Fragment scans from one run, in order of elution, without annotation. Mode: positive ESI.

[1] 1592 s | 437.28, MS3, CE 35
126.072 ... 2
137.872 ... 3
156.107 ... 10
194.919 ... 7
207.275 ... 6
225.141 ... 96
243.149 ... 100
332.277 ... 34
340.317 ... 18
350.306 ... 11
401.423 ... 2
419.310 ... 50

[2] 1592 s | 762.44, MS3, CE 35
225.141 ... 6
243.379 ... 9
253.964 ... 2
331.472 ... 2
391.026 ... 2
419.427 ... 54
437.243 ... 79
518.421 ... 4
519.376 ... 2
536.355 ... 24
564.365 ... 4
580.963 ... 3
629.580 ... 5
647.782 ... 2
654.367 ... 4
657.904 ... 2
709.798 ... 2
718.189 ... 5
726.345 ... 18
731.590 ... 8
734.257 ... 2
744.453 ... 100

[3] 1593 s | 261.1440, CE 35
148.048 ... 2
238.109 ... 1
243.072 ... 100
244.065 ... 3
252.033 ... 3
252.784 ... 1

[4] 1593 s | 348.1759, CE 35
171.203 ... 2
189.053 ... 7
199.066 ... 8
216.973 ... 100
249.137 ... 37
280.303 ... 1
312.218 ... 1
330.104 ... 16
339.056 ... 3
340.017 ... 1
342.675 ... 9

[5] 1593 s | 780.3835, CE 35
225.181 ... 3
243.143 ... 3
253.133 ... 1
322.215 ... 2
332.207 ... 3
340.298 ... 2
350.119 ... 2
419.271 ... 6
437.284 ... 100
441.245 ... 2
518.387 ... 1
536.337 ... 6
554.344 ... 12
637.390 ... 2
647.430 ... 2
657.288 ... 3
675.372 ... 9
744.383 ... 10
761.862 ... 4
762.467 ... 33
763.528 ... 1
771.979 ... 1

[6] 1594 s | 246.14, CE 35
132.061 ... 3
200.029 ... 8
211.028 ... 7
212.134 ... 1
228.057 ... 78
229.028 ... 100
236.940 ... 1

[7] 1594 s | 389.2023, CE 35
131.913 ... 5
211.084 ... 2
219.183 ... 2
223.102 ... 1
239.014 ... 1
240.191 ... 5
241.110 ... 3
242.119 ... 1
256.227 ... 1
257.143 ... 2
258.115 ... 6
274.317 ... 2
275.156 ... 4
278.931 ... 3
290.017 ... 2
325.287 ... 2
353.387 ... 3
354.276 ... 3
371.325 ... 100
372.285 ... 35
380.020 ... 13
380.990 ... 3

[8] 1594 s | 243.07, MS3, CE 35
131.986 ... 10
197.034 ... 100
224.950 ... 72

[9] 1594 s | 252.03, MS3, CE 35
147.156 ... 99
232.024 ... 100

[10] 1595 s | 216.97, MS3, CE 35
70.042 ... 2
153.861 ... 3
170.001 ... 31
171.056 ... 7
189.111 ... 100
199.071 ... 82
199.977 ... 9

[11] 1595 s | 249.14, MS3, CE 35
125.906 ... 20
153.618 ... 3
167.141 ... 6
194.878 ... 6
200.537 ... 100
240.192 ... 15

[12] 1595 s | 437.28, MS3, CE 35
225.084 ... 83
235.065 ... 8
243.179 ... 100
322.353 ... 3
323.695 ... 2
332.225 ... 9
340.219 ... 8
350.259 ... 9
391.318 ... 4
401.182 ... 1
419.296 ... 88
420.382 ... 7

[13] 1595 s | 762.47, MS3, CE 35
225.306 ... 8
340.363 ... 7
350.214 ... 9
383.311 ... 16
407.459 ... 2
419.461 ... 30
437.350 ... 50
508.497 ... 3
526.139 ... 2
536.285 ... 20
576.215 ... 3
629.160 ... 6
639.498 ... 3
657.452 ... 7
687.794 ... 3
716.420 ... 6
718.738 ... 10
719.665 ... 3
726.745 ... 7
732.747 ... 4
734.563 ... 4
744.355 ... 100

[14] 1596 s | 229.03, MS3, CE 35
168.833 ... 4
183.065 ... 9
186.368 ... 2
187.057 ... 33
201.041 ... 7
210.879 ... 21
212.011 ... 100

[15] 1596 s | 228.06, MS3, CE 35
182.205 ... 1
182.902 ... 3
200.038 ... 53
211.078 ... 100

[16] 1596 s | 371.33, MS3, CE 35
132.116 ... 3
212.019 ... 32
240.131 ... 100
243.027 ... 2
253.779 ... 1
257.352 ... 3
258.123 ... 15
286.232 ... 1
324.662 ... 2
325.291 ... 1
353.258 ... 26
354.149 ... 2

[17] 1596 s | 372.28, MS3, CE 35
131.891 ... 100
132.547 ... 9
194.871 ... 1
213.391 ... 2
241.025 ... 62
242.966 ... 4
259.142 ... 19
325.647 ... 9
326.263 ... 14
354.034 ... 83
355.414 ... 2

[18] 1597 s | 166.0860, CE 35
119.962 ... 100
147.835 ... 1
148.963 ... 10

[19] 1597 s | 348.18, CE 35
171.136 ... 2
189.041 ... 5
199.043 ... 8
217.082 ... 100
247.211 ... 3
249.170 ... 16
304.231 ... 1
330.230 ... 15
339.141 ... 3
341.774 ... 1
342.719 ... 2

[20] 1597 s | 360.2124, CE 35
130.067 ... 2
146.978 ... 3
148.014 ... 7
156.156 ... 2
174.891 ... 2
185.017 ... 17
199.065 ... 6
212.969 ... 100
213.950 ... 3
223.148 ... 19
227.085 ... 18
228.128 ... 3
229.112 ... 7
241.100 ... 5
254.277 ... 2
324.181 ... 21
342.237 ... 56
343.267 ... 13
348.007 ... 2
350.702 ... 10
351.375 ... 6
353.439 ... 3

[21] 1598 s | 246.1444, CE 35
131.978 ... 4
200.097 ... 10
211.054 ... 6
212.088 ... 2
228.051 ... 76
229.035 ... 100

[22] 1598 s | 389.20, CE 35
131.998 ... 3
155.927 ... 2
157.167 ... 2
224.199 ... 1
240.110 ... 5
241.103 ... 3
256.164 ... 3
257.206 ... 3
258.138 ... 5
272.069 ... 3
274.278 ... 2
275.250 ... 4
284.203 ... 2
290.214 ... 4
325.315 ... 4
343.787 ... 2
353.227 ... 6
354.168 ... 2
371.309 ... 100
372.299 ... 34
379.941 ... 7
380.804 ... 3

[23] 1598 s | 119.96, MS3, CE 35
78.767 ... 7
91.035 ... 5
92.958 ... 100
93.976 ... 15
102.926 ... 58

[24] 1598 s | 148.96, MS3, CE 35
130.915 ... 100

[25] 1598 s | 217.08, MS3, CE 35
129.905 ... 2
153.891 ... 3
169.940 ... 30
171.064 ... 10
189.005 ... 100
198.970 ... 61
199.972 ... 8

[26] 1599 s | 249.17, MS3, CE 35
125.926 ... 21
175.391 ... 4
195.030 ... 22
200.668 ... 100
201.339 ... 26
205.690 ... 21
219.376 ... 20

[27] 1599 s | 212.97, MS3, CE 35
156.271 ... 1
185.108 ... 100
189.018 ... 1

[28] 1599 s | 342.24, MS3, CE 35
129.050 ... 3
153.793 ... 1
155.994 ... 4
194.876 ... 1
213.102 ... 4
223.084 ... 22
270.555 ... 1
296.111 ... 2
324.293 ... 100
325.225 ... 3

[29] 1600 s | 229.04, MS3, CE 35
168.925 ... 3
183.000 ... 5
187.006 ... 46
201.114 ... 5
210.858 ... 17
212.081 ... 100

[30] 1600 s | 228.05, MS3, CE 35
182.166 ... 2
200.121 ... 57
211.115 ... 100

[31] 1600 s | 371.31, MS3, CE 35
132.140 ... 1
167.231 ... 1
211.181 ... 3
212.185 ... 29
225.021 ... 1
240.131 ... 100
257.187 ... 2
258.083 ... 8
272.246 ... 2
325.236 ... 3
327.432 ... 1
353.271 ... 24
354.304 ... 4

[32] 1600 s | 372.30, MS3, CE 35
131.967 ... 99
211.233 ... 7
241.050 ... 42
258.068 ... 15
326.090 ... 2
335.989 ... 5
354.102 ... 100
362.770 ... 6

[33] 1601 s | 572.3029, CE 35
234.116 ... 3
244.035 ... 1
313.179 ... 4
331.173 ... 100
358.191 ... 2
359.195 ... 4
537.183 ... 3
554.351 ... 64
555.208 ... 7

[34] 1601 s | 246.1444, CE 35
132.054 ... 2
200.067 ... 9
211.021 ... 7
212.165 ... 1
228.040 ... 81
229.025 ... 100

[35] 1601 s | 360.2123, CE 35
129.907 ... 1
146.996 ... 3
148.047 ... 6
185.116 ... 14
199.118 ... 2
212.988 ... 100
223.109 ... 8
227.117 ... 11
228.105 ... 2
229.026 ... 3
241.090 ... 3
247.162 ... 1
324.290 ... 7
342.134 ... 30
343.184 ... 6
350.696 ... 6

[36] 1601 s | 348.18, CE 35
150.070 ... 1
171.126 ... 2
189.066 ... 7
199.040 ... 9
217.037 ... 100
247.121 ... 4
249.201 ... 16
261.114 ... 1
302.126 ... 1
304.259 ... 2
312.211 ... 1
330.074 ... 20
338.944 ... 2
339.697 ... 1

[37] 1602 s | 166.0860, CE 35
119.949 ... 100
142.616 ... 1
148.924 ... 9

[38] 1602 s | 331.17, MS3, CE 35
100.908 ... 1
129.976 ... 27
147.045 ... 100
156.975 ... 6
185.017 ... 24
198.888 ... 3
216.068 ... 8
217.183 ... 3
234.107 ... 85
244.164 ... 28
268.305 ... 1
295.112 ... 5
296.258 ... 4
313.206 ... 100
314.154 ... 15

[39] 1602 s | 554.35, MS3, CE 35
196.147 ... 3
224.181 ... 14
234.293 ... 4
244.162 ... 3
313.037 ... 6
314.239 ... 3
331.276 ... 100
390.313 ... 1
408.314 ... 5
518.583 ... 2
519.422 ... 1
536.328 ... 8
537.331 ... 9

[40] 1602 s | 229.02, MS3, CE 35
168.854 ... 4
183.062 ... 6
187.004 ... 40
201.036 ... 2
210.785 ... 17
212.077 ... 100

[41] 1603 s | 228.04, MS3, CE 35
182.116 ... 2
183.067 ... 1
200.064 ... 49
211.101 ... 100

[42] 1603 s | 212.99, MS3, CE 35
185.043 ... 100

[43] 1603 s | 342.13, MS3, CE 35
156.119 ... 3
212.978 ... 2
223.180 ... 18
255.346 ... 1
296.156 ... 1
324.327 ... 100
325.205 ... 1

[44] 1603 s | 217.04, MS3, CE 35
69.920 ... 1
130.129 ... 3
170.028 ... 17
171.115 ... 7
189.002 ... 100
198.992 ... 74
200.064 ... 5

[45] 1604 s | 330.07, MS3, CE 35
132.144 ... 6
173.276 ... 2
181.183 ... 8
189.220 ... 2
199.005 ... 3
216.988 ... 71
222.951 ... 4
243.322 ... 10
247.385 ... 2
266.016 ... 6
283.066 ... 46
283.691 ... 9
284.307 ... 9
285.268 ... 11
293.933 ... 15
295.305 ... 2
302.148 ... 23
312.120 ... 100
313.098 ... 16
321.286 ... 4

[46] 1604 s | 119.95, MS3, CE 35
90.997 ... 44
93.003 ... 58
102.931 ... 100

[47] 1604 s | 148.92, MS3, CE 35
131.029 ... 100

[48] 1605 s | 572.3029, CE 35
234.211 ... 3
244.047 ... 1
313.306 ... 2
331.258 ... 100
358.365 ... 4
359.257 ... 4
360.230 ... 2
426.324 ... 2
537.296 ... 2
554.346 ... 73
555.277 ... 11

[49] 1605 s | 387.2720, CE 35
139.996 ... 3
157.113 ... 10
169.106 ... 3
197.124 ... 5
211.221 ... 16
217.202 ... 1
223.148 ... 5
228.235 ... 20
231.229 ... 2
239.090 ... 16
256.121 ... 44
257.245 ... 12
274.129 ... 54
328.312 ... 3
351.358 ... 5
353.408 ... 2
369.309 ... 48
370.313 ... 100
377.651 ... 5

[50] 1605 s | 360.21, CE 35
146.963 ... 1
148.042 ... 7
185.015 ... 17
198.980 ... 2
211.943 ... 1
212.997 ... 100
223.085 ... 7
227.110 ... 11
229.069 ... 2
241.114 ... 2
324.160 ... 7
340.653 ... 1
342.226 ... 18
343.121 ... 3

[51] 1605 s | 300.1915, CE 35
183.116 ... 14
187.049 ... 100
211.081 ... 76
282.168 ... 3

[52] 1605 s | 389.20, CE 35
132.035 ... 3
157.101 ... 2
212.261 ... 4
219.049 ... 2
229.290 ... 4
239.139 ... 2
240.104 ... 5
256.214 ... 4
257.172 ... 10
258.210 ... 8
272.163 ... 5
274.304 ... 4
275.188 ... 9
290.094 ... 9
325.216 ... 7
343.262 ... 2
352.794 ... 3
354.146 ... 3
370.331 ... 15
371.294 ... 100
372.256 ... 36
379.960 ... 8

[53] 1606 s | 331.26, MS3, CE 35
129.863 ... 24
146.942 ... 100
157.087 ... 4
185.101 ... 30
203.015 ... 2
216.170 ... 5
216.962 ... 1
234.162 ... 57
244.154 ... 22
278.064 ... 2
279.357 ... 1
295.089 ... 8
296.017 ... 3
313.205 ... 60
314.285 ... 15

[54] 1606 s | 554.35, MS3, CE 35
196.217 ... 6
224.094 ... 8
234.170 ... 7
244.312 ... 3
295.246 ... 2
313.074 ... 5
331.184 ... 100
390.277 ... 1
408.300 ... 6
520.594 ... 1
536.465 ... 6
537.335 ... 10

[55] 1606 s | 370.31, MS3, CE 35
140.149 ... 3
196.061 ... 7
211.176 ... 100
214.126 ... 2
222.174 ... 1
239.146 ... 47
257.199 ... 75
327.393 ... 2
352.294 ... 5
353.318 ... 4

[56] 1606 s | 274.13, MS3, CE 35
111.871 ... 2
115.038 ... 1
115.977 ... 2
140.107 ... 5
141.945 ... 7
157.096 ... 9
158.086 ... 12
175.067 ... 52
188.180 ... 1
196.278 ... 1
197.269 ... 1
211.216 ... 5
214.162 ... 6
215.103 ... 13
223.073 ... 1
228.285 ... 3
239.133 ... 19
240.247 ... 3
256.286 ... 24
257.218 ... 100

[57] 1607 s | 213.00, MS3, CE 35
185.098 ... 100

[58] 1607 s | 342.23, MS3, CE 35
155.955 ... 1
181.365 ... 2
185.080 ... 1
196.080 ... 2
208.882 ... 3
212.915 ... 14
223.150 ... 30
296.220 ... 2
313.040 ... 2
319.402 ... 2
324.189 ... 100
325.220 ... 4
329.462 ... 1
333.770 ... 3

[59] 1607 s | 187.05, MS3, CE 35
69.889 ... 100
141.113 ... 4
168.999 ... 3

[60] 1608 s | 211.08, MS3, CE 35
69.875 ... 4
126.006 ... 8
143.110 ... 3
155.196 ... 2
167.035 ... 3
183.105 ... 100

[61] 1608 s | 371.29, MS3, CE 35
195.158 ... 1
196.950 ... 1
211.057 ... 10
212.155 ... 42
223.091 ... 2
224.132 ... 1
224.960 ... 1
240.097 ... 100
254.038 ... 1
257.087 ... 4
258.198 ... 18
272.175 ... 2
325.112 ... 9
335.124 ... 1
343.300 ... 1
353.168 ... 32

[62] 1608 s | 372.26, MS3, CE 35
101.112 ... 4
111.796 ... 4
125.952 ... 3
132.049 ... 100
194.943 ... 7
197.125 ... 9
210.509 ... 3
211.487 ... 14
212.191 ... 6
212.928 ... 11
239.052 ... 6
241.022 ... 48
257.083 ... 7
258.274 ... 13
259.464 ... 2
272.165 ... 2
326.039 ... 9
354.182 ... 89
355.405 ... 4
362.203 ... 8

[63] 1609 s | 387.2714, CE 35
140.101 ... 2
157.000 ... 15
169.108 ... 1
197.123 ... 6
211.113 ... 19
217.190 ... 2
223.125 ... 2
228.241 ... 21
231.125 ... 2
239.220 ... 15
256.156 ... 55
257.272 ... 13
273.213 ... 2
274.320 ... 55
327.389 ... 1
328.313 ... 4
351.315 ... 6
352.203 ... 1
369.389 ... 32
370.296 ... 100
377.862 ... 9
378.924 ... 2

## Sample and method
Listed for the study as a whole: food metagenome, blank sample
Instrument: LTQ-FT (Thermo Fisher Scientific)
Run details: food: Natto; organism: food metagenome
Project: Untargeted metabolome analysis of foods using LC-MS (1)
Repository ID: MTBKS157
